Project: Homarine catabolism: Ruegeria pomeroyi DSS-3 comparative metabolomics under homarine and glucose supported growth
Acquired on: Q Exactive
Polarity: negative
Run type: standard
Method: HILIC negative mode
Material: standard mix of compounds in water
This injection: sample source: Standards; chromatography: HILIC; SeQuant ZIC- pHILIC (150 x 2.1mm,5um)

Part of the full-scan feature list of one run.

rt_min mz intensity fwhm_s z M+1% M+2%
4.54 124.0505 4.9e5 4 - - -
4.54 66.0085 4.7e5 5 - - -
4.55 106.0398 7.3e6 8 1 6 1
4.55 65.0132 7.1e5 7 - - -
4.55 92.0242 5.5e5 7 - - -
4.60 116.9273 7.2e5 12 - - -
4.61 96.9762 6.1e5 35 - - -
4.65 75.0075 1.3e6 7 - - -
4.69 61.9871 2.2e6 8 - - -
4.74 61.9871 2.7e6 5 - - -
4.74 107.0351 2.6e6 4 - - -
4.74 83.0238 2.1e6 11 1 3 -
4.74 109.0395 1.8e6 5 - - -
4.74 82.0398 1.4e6 4 - - -
4.74 132.0557 1.2e6 5 1 6 -
4.74 121.0508 1.2e6 4 - - -
4.74 145.0510 7.6e5 4 - - -
4.74 163.0617 6.1e5 5 - - -
4.74 120.0556 5.9e5 5 - - -
4.74 108.9952 5.8e5 4 - - -
4.74 166.0172 5.6e5 5 - - -
4.74 98.9478 5.6e5 32 - - -
4.74 136.0506 5.4e5 4 - - -
4.74 133.0509 4.9e5 5 - - -
4.74 66.0085 4.8e5 5 - - -
4.74 148.0507 4.7e5 5 - - -
4.84 61.9871 2.1e6 4 - - -
4.86 135.0495 4.8e5 34 - - -
4.87 266.0895 4.8e5 29 - - -
4.89 116.9274 7.2e5 7 - - -
4.91 134.0461 8.2e6 32 - - -
4.91 61.9871 2.4e6 5 - - -
4.98 116.9274 7.0e5 17 - - -
5.12 61.9871 2.1e6 7 - - -
5.18 92.0242 6.3e5 10 - - -
5.18 68.0129 5.1e5 4 - - -
5.21 61.9871 2.2e6 4 - - -
5.23 75.0075 1.3e6 19 - - -
5.26 116.0341 8.3e5 11 - - -
5.29 65.0132 6.9e5 7 - - -
5.32 98.9478 5.3e5 15 - - -
5.34 96.9762 6.3e5 18 - - -
5.35 109.0395 5.7e5 6 - - -
5.41 80.9639 5.9e5 31 - - -
5.43 61.9871 2.3e6 9 - - -
5.46 98.9478 5.4e5 22 - - -
5.54 61.9871 2.3e6 8 - - -
5.54 109.0395 8.9e5 15 - - -
5.54 121.0508 4.7e5 12 - - -
5.69 109.0395 8.7e5 7 - - -
5.69 82.0398 5.7e5 6 - - -
5.78 116.0341 2.4e6 37 1 5 -
5.81 74.0235 5.6e5 40 - - -
5.85 328.0452 3.4e6 74 1 11 2
5.85 61.9871 2.3e6 14 - - -
5.86 75.0075 1.4e6 30 - - -
5.92 83.0238 1.4e6 16 - - -
5.92 109.0395 1.1e6 11 - - -
6.00 75.0075 1.4e6 9 1 3 -
6.06 81.0446 1.7e6 169 - - -
6.06 98.9478 5.3e5 118 - - -
6.08 124.9903 1.7e7 31 1 2 4
6.09 95.9789 9.8e5 204 - - -
6.12 124.0505 1.1e6 22 - - -
6.12 82.0398 5.9e5 6 - - -
6.14 65.0133 5.7e5 10 - - -
6.15 75.0075 1.5e6 41 - - -
6.17 369.0608 2.2e6 27 - - -
6.17 243.0620 1.5e6 34 - - -
6.20 83.0238 1.3e6 9 - - -
6.21 111.0188 2.8e6 33 1 5 -
6.24 106.0398 7.3e6 4 1 5 -
6.24 107.0351 1.1e6 7 - - -
6.24 132.0557 8.3e5 4 - - -
6.32 80.9639 6.3e5 65 - - -
6.34 61.9871 2.1e6 5 - - -
6.38 96.9762 6.9e5 47 - - -
6.42 92.0242 4.7e5 35 - - -
6.43 83.0238 1.4e6 17 - - -
6.48 61.9871 2.3e6 15 - - -
6.57 135.0302 3.1e6 29 - - -
6.69 61.9871 2.4e6 6 - - -
6.78 61.9871 2.4e6 8 - - -
6.81 75.0075 1.2e6 20 - - -
6.83 130.0862 2.2e6 21 1 7 -
6.85 96.9762 6.3e5 15 - - -
6.89 292.1038 1.6e6 56 - - -
6.92 61.9871 2.4e6 6 - - -
6.94 89.0231 5.3e5 51 - - -
7.03 80.9156 6.3e5 17 - - -
7.05 107.0351 2.5e6 4 - - -
7.05 132.0556 1.4e6 4 - - -
7.05 121.0508 7.2e5 4 - - -
7.05 133.0509 6.8e5 4 - - -
7.05 145.0510 6.4e5 4 - - -
7.05 118.0399 5.3e5 4 - - -
7.05 171.0668 4.9e5 4 - - -
7.08 78.9176 5.8e5 15 - - -
7.14 61.9871 2.5e6 16 - - -
7.16 106.0398 1.3e7 4 1 5 -
7.16 107.0351 8.8e6 4 - - -
7.16 132.0556 3.4e6 4 1 7 -
7.16 121.0508 2.5e6 4 - - -
7.16 109.0395 2.4e6 4 - - -
7.16 145.0510 2.0e6 4 - - -
7.16 133.0509 1.9e6 4 - - -
7.16 118.0399 1.9e6 4 - - -
7.16 120.0555 1.7e6 4 - - -
7.16 91.0289 1.7e6 4 - - -
7.16 134.0349 1.5e6 4 - - -
7.16 166.0535 1.5e6 598 - - -
7.16 83.0238 1.3e6 5 - - -
7.16 75.0075 1.3e6 32 - - -
7.16 131.0352 1.2e6 4 - - -
7.16 175.0617 1.2e6 4 - - -
7.16 171.0668 1.1e6 4 - - -
7.16 157.0510 1.1e6 4 - - -
7.16 147.0666 1.1e6 4 - - -
7.16 148.0506 1.1e6 4 - - -
7.16 130.0400 1.1e6 4 - - -
7.16 135.0665 1.1e6 4 - - -
7.16 163.0616 1.0e6 4 - - -
7.16 159.0667 9.2e5 4 - - -
7.16 122.0348 9.1e5 4 - - -
7.16 105.0446 8.9e5 4 - - -
7.16 136.0506 7.7e5 4 - - -
7.16 150.0663 7.3e5 4 - - -
7.16 108.9952 7.2e5 4 - - -
7.16 189.0774 6.3e5 5 - - -
7.16 92.0242 5.5e5 5 - - -
7.16 123.0552 5.5e5 4 - - -
7.16 186.0777 5.5e5 5 - - -
7.16 177.0774 5.5e5 4 - - -
7.16 172.0620 5.4e5 5 - - -
7.16 162.0664 5.4e5 5 - - -
7.16 133.0397 5.1e5 7 - - -
7.16 108.0555 5.0e5 4 - - -
7.16 124.0505 4.9e5 4 - - -
7.16 149.0459 4.7e5 6 - - -
7.16 138.0662 4.7e5 4 - - -
7.29 61.9871 2.5e6 5 - - -
7.34 96.9762 6.7e5 9 - - -
7.39 61.9871 2.4e6 4 - - -
7.39 232.9243 5.7e5 33 - - -
7.40 110.0348 6.2e5 13 1 6 -
7.45 61.9871 2.4e6 5 - - -
7.45 96.9762 7.0e5 8 - - -
7.51 61.9871 2.4e6 12 - - -
7.66 106.0398 3.2e6 11 - - -
7.66 107.0351 7.7e5 10 - - -
7.69 155.0010 2.2e7 21 1 3 5
7.69 138.0220 6.5e6 19 1 3 -
7.70 75.0075 1.3e6 13 - - -
7.87 266.0894 6.3e6 21 1 11 1
7.95 61.9871 2.5e6 16 - - -
7.95 80.9639 5.9e5 39 - - -
7.98 121.0494 2.2e6 14 1 4 -
7.99 75.0075 1.2e6 19 - - -
8.01 182.0121 6.2e5 19 - - -
8.11 109.0395 1.1e6 4 - - -
8.11 91.0289 8.6e5 6 - - -
8.11 133.0509 7.0e5 7 - - -
8.11 98.9478 5.5e5 32 - - -
8.11 118.0399 5.4e5 6 - - -
8.13 208.9341 1.7e6 17 - - -
8.13 210.9311 7.0e5 18 - - -
8.16 106.0398 5.1e6 6 - - -
8.16 107.0351 4.5e6 4 1 4 -
8.16 61.9871 2.9e6 6 - - -
8.16 83.0238 2.4e6 4 1 4 -
8.16 109.0395 2.2e6 3 - - -
8.16 82.0398 1.7e6 4 - - -
8.16 132.0556 1.6e6 6 1 7 -
8.16 145.0510 1.2e6 4 - - -
8.16 66.0085 8.8e5 5 - - -
8.16 148.0506 7.6e5 4 - - -
8.16 134.0349 7.4e5 4 - - -
8.16 163.0616 7.1e5 4 - - -
8.16 136.0505 6.9e5 4 - - -
8.16 120.0555 6.0e5 5 - - -
8.16 131.0352 5.7e5 5 - - -
8.16 68.0130 5.4e5 5 - - -
8.16 122.0347 5.3e5 3 - - -
8.16 175.0617 5.0e5 4 - - -
8.16 171.0667 5.0e5 4 - - -
8.19 293.1143 3.7e6 26 1 15 -
8.19 286.9119 6.6e5 20 - - -
8.36 106.0398 5.0e6 7 1 6 -
8.36 107.0351 1.2e6 7 - - -
8.36 145.0509 5.6e5 6 - - -
8.36 92.0242 4.7e5 5 - - -
8.39 61.9871 2.1e6 8 - - -
8.43 96.9762 8.4e5 66 - - -
8.45 75.0075 1.2e6 33 - - -
8.52 154.0170 1.2e7 20 1 3 1
8.52 242.0780 3.4e6 16 - - -
8.55 80.9639 5.0e5 36 - - -
8.57 375.1078 6.0e5 17 - - -
8.58 61.9871 2.3e6 12 - - -
8.69 80.9639 5.1e5 5 - - -
